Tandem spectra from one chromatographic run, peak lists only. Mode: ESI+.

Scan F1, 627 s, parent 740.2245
strong (>30%): 737.5036 679.4603 621.4174 563.3763 554.3724 525.3513 505.3348 496.3307 467.8113 467.3091 447.2928 438.7901 438.2882 409.2659 389.2512 380.2471 175.1326 117.0913

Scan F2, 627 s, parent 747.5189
strong (>30%): 745.8521 745.5163 745.1815 744.8467
weak (<5%): 467.8126 438.7902

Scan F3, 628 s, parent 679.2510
strong (>30%): 365.1358 337.1044
medium (5-30%): 366.1400 338.1048
weak (<5%): 677.5767 665.6238 664.6225 339.1116 298.2750 280.2643 263.2398 262.2504

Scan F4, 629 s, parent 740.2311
strong (>30%): 737.5020 679.4622 563.3779 554.3725 525.8545 525.3521 505.3340 496.3306 467.3096 447.2914 438.7910 438.2885 409.2675 389.2508 380.2450 186.1244 175.1322 117.0912

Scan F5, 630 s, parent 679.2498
strong (>30%): 365.1368 337.1049
medium (5-30%): 366.1411 338.1064
weak (<5%): 677.5666 677.4651 664.6266 367.1386

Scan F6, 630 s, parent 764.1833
strong (>30%): 745.5165 745.1836 744.8442 735.4990 621.4135 563.3757 525.3511 496.3316 467.8130 467.3086 447.2943 438.2903 408.2595 203.0924 175.1294 157.1234 117.0912 99.0799

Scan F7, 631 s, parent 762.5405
strong (>30%): 745.5009 745.1746 744.8597 621.4218 525.3560 505.3321 496.3309 467.3109 466.3002 447.2871 438.2929 409.2691 389.2517 233.1749 203.0923 186.1239 117.0910 115.0746

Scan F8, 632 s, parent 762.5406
strong (>30%): 737.4982 679.4572 621.4185 583.3967 563.3789 554.3657 496.3261 467.8106 467.3084 447.2932 438.2856 409.2628 389.2464 290.1518 273.1888 175.1316 117.0906 115.0749

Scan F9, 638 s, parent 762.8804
strong (>30%): 737.5024 679.4628 621.4212 583.3929 563.3812 525.8482 505.3360 496.8290 496.3297 467.3101 447.2946 438.2865 409.2652 389.2481 380.2456 175.1332 117.0914 99.0812

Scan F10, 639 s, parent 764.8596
strong (>30%): 764.8630
medium (5-30%): 737.5043 679.4589 563.3743 554.3691 525.3517 505.3348 496.8313 496.3274 467.3098 447.2922 438.2872 409.2639 389.2502 380.2443 186.1227 175.1318 117.0910

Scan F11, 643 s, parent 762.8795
strong (>30%): 737.5021 679.4602 621.4199 563.3754 554.3739 505.3333 496.8325 496.3341 467.3087 447.2932 438.7890 438.2892 409.2664 389.2499 233.1725 186.1233 175.1329 117.0914

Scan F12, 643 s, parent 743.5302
strong (>30%): 737.5012 679.4634 563.3771 554.3775 525.8564 525.3500 505.3321 496.3314 467.3115 447.2940 438.2905 409.2699 389.2506 380.2478 233.1734 175.1319 117.0915 99.0805

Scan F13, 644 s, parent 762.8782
strong (>30%): 737.5021 679.4633 583.3916 563.3786 554.3713 525.3505 505.3344 496.8364 496.3322 467.3097 447.2915 438.2858 409.2659 389.2518 380.2452 175.1323 157.1223 117.0913

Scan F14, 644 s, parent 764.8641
strong (>30%): 764.8658
medium (5-30%): 737.5056 679.4611 621.4192 563.3766 554.3745 525.3551 505.3313 496.3296 467.3077 447.2917 438.7904 438.2879 409.2654 389.2478 380.2464 175.1339 117.0907

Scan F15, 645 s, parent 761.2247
strong (>30%): 737.5002 679.4587 621.4182 563.3761 554.3752 525.3509 505.3370 496.8314 496.3300 467.8105 467.3086 447.2928 438.2877 409.2671 389.2508 380.2469 175.1330 117.0914

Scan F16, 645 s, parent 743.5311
strong (>30%): 737.5024 679.4632 621.4091 563.3750 505.3316 496.3310 467.3051 447.2912 438.2914 409.2656 389.2490 380.2523 233.1740 175.1327 157.1213 117.0905 115.0760 99.0808

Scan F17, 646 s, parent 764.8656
strong (>30%): 764.8647
medium (5-30%): 737.5065 679.4622 621.4182 525.3496 505.3354 496.8329 496.3301 467.8129 467.3094 447.2908 438.2889 409.2668 389.2526 380.2446 186.1233 175.1325 117.0912

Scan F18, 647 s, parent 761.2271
strong (>30%): 737.5040 679.4615 621.4204 563.3762 554.3735 525.3519 505.3365 496.8341 496.3311 467.3115 447.2916 438.2887 409.2652 389.2504 380.2477 175.1335 157.1218 117.0912

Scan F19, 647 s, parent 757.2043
strong (>30%): 737.5063 679.4619 621.4207 563.3759 554.3731 525.3514 505.3360 496.3292 467.3096 447.2922 438.2867 409.2667 389.2506 380.2464 233.1758 186.1237 175.1333 117.0907

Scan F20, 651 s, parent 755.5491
strong (>30%): 737.5005 679.4623 621.4195 563.3770 525.8541 525.3521 505.3336 496.3329 467.3072 447.2946 438.2895 409.2658 389.2498 380.2477 233.1749 175.1322 117.0921 115.0747

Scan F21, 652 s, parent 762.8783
strong (>30%): 737.5009 679.4609 621.4174 583.3969 563.3763 554.3722 525.3519 505.3354 496.8327 496.3303 467.3086 447.2919 438.2878 409.2677 389.2505 380.2476 175.1324 117.0913

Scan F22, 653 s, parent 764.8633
strong (>30%): 764.8640
medium (5-30%): 737.5031 679.4611 621.4173 563.3762 554.3708 525.3506 505.3329 496.8313 496.3315 467.8125 467.3093 447.2935 438.2890 409.2685 389.2514 380.2474 117.0910

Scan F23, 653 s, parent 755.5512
strong (>30%): 737.5023 679.4587 621.4185 563.3777 554.3742 525.3516 505.3380 496.3306 467.3091 447.2953 438.2877 409.2669 389.2506 233.1754 186.1234 175.1327 157.1036 117.0908

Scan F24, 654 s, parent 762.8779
strong (>30%): 737.5001 679.4614 621.4177 563.3747 554.3730 525.8522 525.3508 505.3358 496.3304 467.3086 447.2924 438.2889 409.2668 389.2503 380.2462 186.1241 175.1338 117.0909

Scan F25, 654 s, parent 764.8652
strong (>30%): 764.8651
medium (5-30%): 737.5035 679.4594 621.4174 554.3746 525.3541 505.3348 496.3325 467.8132 467.3082 447.2930 438.7910 438.2907 409.2679 389.2503 380.2471 175.1329 117.0913

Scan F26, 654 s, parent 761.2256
strong (>30%): 737.5022 679.4605 621.4187 563.3760 554.8762 554.3737 525.3517 505.3356 496.3321 467.3097 447.2927 438.7908 438.2884 409.2664 389.2489 380.2453 175.1327 117.0907

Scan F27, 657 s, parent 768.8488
strong (>30%): 765.5334 765.1988
medium (5-30%): 766.2059 765.8702 764.8636 679.4592 232.1122 174.0718
weak (<5%): 768.8431 737.5000 563.3769 481.2272 261.1360 249.0624 209.0301 117.0899 99.0810 87.0458

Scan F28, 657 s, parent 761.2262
strong (>30%): 737.5027 679.4605 621.4205 563.3788 554.3734 525.3511 505.3334 496.8324 496.3317 467.3102 447.2937 438.7890 438.2887 409.2671 389.2504 380.2473 175.1330 117.0912

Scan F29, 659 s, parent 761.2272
strong (>30%): 737.4999 679.4621 621.4188 563.3762 554.3735 525.3512 505.3343 496.8318 496.3304 467.3105 447.2932 438.7911 438.2879 409.2677 389.2516 380.2465 175.1330 117.0915

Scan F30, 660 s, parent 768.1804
strong (>30%): 765.1984 764.8633 764.5306
medium (5-30%): 765.8681 765.5331 764.1982
weak (<5%): 766.2073

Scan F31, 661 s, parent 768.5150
strong (>30%): 765.1992 764.8641
medium (5-30%): 765.8699 765.5324 764.5296
weak (<5%): 766.2053 737.5049 679.4611

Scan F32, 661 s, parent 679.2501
strong (>30%): 365.1358 337.1049
medium (5-30%): 367.1426 366.1391 338.1073
weak (<5%): 677.4700

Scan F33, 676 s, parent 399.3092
strong (>30%): 399.3086
medium (5-30%): 133.9738 117.9592 116.9721 115.9615

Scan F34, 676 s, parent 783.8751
strong (>30%): 783.8781
medium (5-30%): 737.4985 679.4641 621.4160 583.3889 554.3704 525.3514 505.3370 496.8294 496.3281 467.3087 447.2950 438.2892 409.2660 380.2460 175.1326 117.0917 115.0751

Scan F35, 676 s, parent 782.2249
strong (>30%): 737.5039 563.3750 554.3708 525.3506 505.3327 496.3324 467.8141 467.3141 447.2928 438.2898 409.2632 380.2465 313.1988 186.1266 175.1324 157.1211 117.0926 99.0808

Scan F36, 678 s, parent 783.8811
strong (>30%): 783.8752
medium (5-30%): 737.5078 679.4668 621.4217 563.3792 554.3755 525.3551 505.3349 496.3317 467.8170 467.3078 447.2894 438.7903 438.2882 409.2660 389.2550 117.0918 99.0801

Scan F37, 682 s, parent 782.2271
strong (>30%): 737.4971 679.4639 563.3759 554.3704 525.3504 505.3371 496.8359 496.3325 467.8094 467.3111 447.2908 438.2909 409.2686 389.2502 186.1238 175.1328 117.0903 99.0789

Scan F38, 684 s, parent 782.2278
strong (>30%): 737.5016 679.4585 583.3958 563.3732 554.3723 525.3520 505.3358 496.8304 496.3305 467.3095 447.2948 438.7905 438.2918 409.2650 389.2495 186.1243 175.1325 117.0911

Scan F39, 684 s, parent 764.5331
strong (>30%): 764.5314
medium (5-30%): 737.4895 679.4625 621.4214 554.3746 525.3519 505.3328 496.3249 467.8100 467.3115 447.2964 438.2880 409.2647 389.2534 380.2442 175.1347 117.0915 99.0808

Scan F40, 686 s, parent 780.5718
strong (>30%): 737.5062 679.4666 621.4169 583.3972 525.3497 505.3350 496.8325 496.3307 467.3090 447.2930 438.2879 409.2655 389.2484 380.2446 233.1739 186.1239 175.1328 117.0913

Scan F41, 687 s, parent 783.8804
strong (>30%): 783.8775
medium (5-30%): 737.5031 679.4576 621.4194 554.3745 525.8553 525.3538 505.3350 496.8332 496.3298 467.8099 467.3097 447.2931 438.7881 438.2881 409.2672 389.2506 117.0912

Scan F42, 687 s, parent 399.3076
strong (>30%): 399.3094
medium (5-30%): 375.9653 133.9765 117.9595 115.9640 95.0863

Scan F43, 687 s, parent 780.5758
strong (>30%): 737.5012 679.4615 554.8790 554.3730 525.8533 525.3533 505.3339 496.8336 496.3300 467.3138 447.2920 438.7914 438.2871 409.2660 389.2515 380.2481 157.1212 117.0916

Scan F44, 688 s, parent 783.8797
strong (>30%): 783.8776
medium (5-30%): 737.5016 679.4653 621.4161 554.3771 525.8514 525.3533 505.3342 496.8334 496.3352 467.3088 447.2929 438.2896 409.7698 409.2681 389.2527 380.2459 175.1339

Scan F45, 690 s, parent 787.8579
strong (>30%): 784.5465 784.2142 783.8776
medium (5-30%): 785.2138 784.8811
weak (<5%): 785.5464 783.7029 783.5417

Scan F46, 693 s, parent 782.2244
strong (>30%): 737.5037 679.4602 621.4203 583.3943 554.3739 525.8528 525.3555 496.3318 467.8098 467.3096 447.2930 438.2885 409.2666 389.2507 380.2452 233.1753 175.1322 117.0911

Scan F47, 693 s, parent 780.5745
strong (>30%): 737.5043 679.4591 621.4205 563.3767 554.8779 554.3708 525.8536 525.3515 496.3319 467.3115 447.2924 438.2882 409.2684 389.2516 380.2479 186.1241 175.1324 117.0907

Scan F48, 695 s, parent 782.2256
strong (>30%): 737.5052 679.4630 621.4197 554.3737 525.8513 525.3542 505.3345 496.3309 467.8108 467.3094 447.2930 438.2888 409.2686 389.2493 380.2484 186.1241 175.1329 117.0911

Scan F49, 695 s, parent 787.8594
strong (>30%): 784.5469 784.2114 783.8785
medium (5-30%): 785.2145 784.8804 783.5457
weak (<5%): 785.5481 784.3859

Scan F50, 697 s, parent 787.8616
strong (>30%): 784.5476 784.2124 783.8795
medium (5-30%): 785.2164 784.8804
weak (<5%): 785.5505 783.5422

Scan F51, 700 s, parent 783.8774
strong (>30%): 783.8773
medium (5-30%): 737.5032 554.3734 525.8517 525.3538 496.3316 467.3096 447.2918 438.2885 409.2672
weak (<5%): 679.4626 621.4168 563.3784 554.8743 496.8314 467.8116 438.7903 380.2467

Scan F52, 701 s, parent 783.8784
strong (>30%): 783.8780
medium (5-30%): 737.5031 554.3723 525.3511 496.3301 467.8111 467.3089 447.2928 438.2879 409.2672 389.2493
weak (<5%): 679.4620 505.3360 496.8352 438.7917 380.2457 175.1336 117.0911

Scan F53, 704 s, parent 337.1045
strong (>30%): 337.1049
medium (5-30%): 335.1851
weak (<5%): 279.1645 115.9649

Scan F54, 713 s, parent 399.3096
strong (>30%): 399.3089
medium (5-30%): 397.3004 133.9750 115.9648

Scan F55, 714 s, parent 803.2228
strong (>30%): 803.2258
medium (5-30%): 795.5524 784.5425 784.2106 783.8828 783.5414 679.4601 583.3914 525.8591 525.3503 496.3308 467.3084 438.2896 409.2672 408.2621 380.2493 233.1722 117.0903

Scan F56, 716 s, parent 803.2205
strong (>30%): 803.2227
medium (5-30%): 795.5491 784.2148 783.8792 783.5383 737.5020 679.4650 554.3755 525.8542 525.3600 496.8461 496.3344 467.8059 467.3118 438.2886 429.7857 380.2466 117.0900

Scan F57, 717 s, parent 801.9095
strong (>30%): 795.5418 784.2139 783.8781 783.5446 679.4614 554.3710 525.8630 525.3577 505.3351 496.3289 467.8156 467.3119 438.2886 409.2664 389.2536 380.2503 175.1318 117.0897

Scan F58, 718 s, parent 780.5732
strong (>30%): 737.5107 679.4600 554.3748 525.8553 525.3489 505.3331 496.3322 467.8102 467.3096 447.2937 438.2891 409.2679 389.2543 380.2404 351.2225 186.1235 175.1333 117.0918

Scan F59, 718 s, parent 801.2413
strong (>30%): 795.5402 783.8915 783.5439 737.5031 679.4568 612.4081 525.3588 496.8289 496.3328 467.8133 467.3133 438.7913 438.2887 409.7683 409.2711 389.2469 175.1331 117.0906

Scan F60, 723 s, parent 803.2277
strong (>30%): 803.2267
medium (5-30%): 554.3753 525.3542 496.3315 467.3156 447.2992 438.2896 409.2706 380.2466 186.1233
weak (<5%): 737.5012 679.4614 621.4192 583.3965 554.8733 496.8279 467.8109 175.1310

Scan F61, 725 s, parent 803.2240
strong (>30%): 803.2245
medium (5-30%): 795.5465 583.3975 554.3760 525.3496 496.3318 467.3114 438.2912
weak (<5%): 737.5032 525.8533 505.3306 447.2972 438.7921 409.2692 389.2497 380.2463 175.1333 117.0908

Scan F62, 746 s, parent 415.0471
strong (>30%): 238.9986 149.0591 105.0337
medium (5-30%): 283.0259 266.9134 212.9851 195.0104 168.9966 150.9822 150.0629 106.0372
weak (<5%): 343.0239 238.9176

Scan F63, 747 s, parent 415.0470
strong (>30%): 149.0590 105.0337
medium (5-30%): 283.0238 265.0152 257.0123 239.0014 230.9938 220.9879 212.9836 208.8810 195.0126 177.0010 168.9978 150.9842 150.0626

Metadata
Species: Homo sapiens
Instrument: maXis
Preparation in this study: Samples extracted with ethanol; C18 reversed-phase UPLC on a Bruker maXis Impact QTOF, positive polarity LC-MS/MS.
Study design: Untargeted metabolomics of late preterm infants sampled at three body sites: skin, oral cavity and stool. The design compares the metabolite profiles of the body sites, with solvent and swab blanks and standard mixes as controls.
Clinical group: healthy late preterm infant
Material: oral cavity swab
Method: C18 RP-UPLC maXis Impact positive mode
Keywords: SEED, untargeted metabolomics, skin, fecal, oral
